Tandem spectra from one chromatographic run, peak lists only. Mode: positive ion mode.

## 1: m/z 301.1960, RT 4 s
221.8986	27
243.1168	31
244.9802	50
246.0232	36
258.9920	36
265.0233	10
282.2115	60
283.0544	76
285.2515	100

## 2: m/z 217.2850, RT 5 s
202.8671	91
203.9580	19
213.9633	100
214.1696	37

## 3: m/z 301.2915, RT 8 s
212.1473	10
227.2101	14
230.1484	44
240.9922	45
244.9948	100
276.0233	34
283.1791	28
285.1741	43
287.0550	28
299.0553	36

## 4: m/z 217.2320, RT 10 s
203.9611	100

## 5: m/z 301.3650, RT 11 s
245.0251	100
246.0851	23
268.0862	27
273.9608	25
282.1795	20
282.9297	7
283.1564	5
286.9296	27
289.0541	27

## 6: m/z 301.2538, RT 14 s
230.1159	21
245.0234	100
277.8042	10
283.1578	56
285.9916	7
298.8357	28

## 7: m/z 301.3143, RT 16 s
240.9921	75
245.0033	100
282.1796	30
283.2108	41
288.8978	40

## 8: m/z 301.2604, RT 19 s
217.0232	94
244.9294	47
245.0793	10
283.0534	30
285.0890	100
285.9229	8

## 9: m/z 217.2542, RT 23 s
200.0249	100
202.9263	48

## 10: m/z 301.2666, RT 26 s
230.0216	9
230.8031	4
241.1798	25
245.0752	100
245.9916	52
265.1481	76
281.8394	33
282.1778	23
283.1327	56
286.7086	4
288.9600	24

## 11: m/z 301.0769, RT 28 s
230.0224	10
240.0542	6
245.0036	100
245.1674	9
251.7734	15
264.1476	10
264.9927	25
282.0523	5
283.2265	25
287.8980	11
288.9922	14
297.7418	17

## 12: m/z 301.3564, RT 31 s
245.0390	100
273.8328	14
278.9290	39
282.1169	39
283.2051	7

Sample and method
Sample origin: Salinispora
Instrument: amaZon X
Preparation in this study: Crude extracts of Salinispora cultures analysed by LC-MS/MS in positive mode on an amaZon X ion-trap instrument.
Run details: method: positive mode, amaZon X ion trap; material: crude extract of culture
Study: Salinispora species from Brazil
Keywords: Salinispora, saliniketal
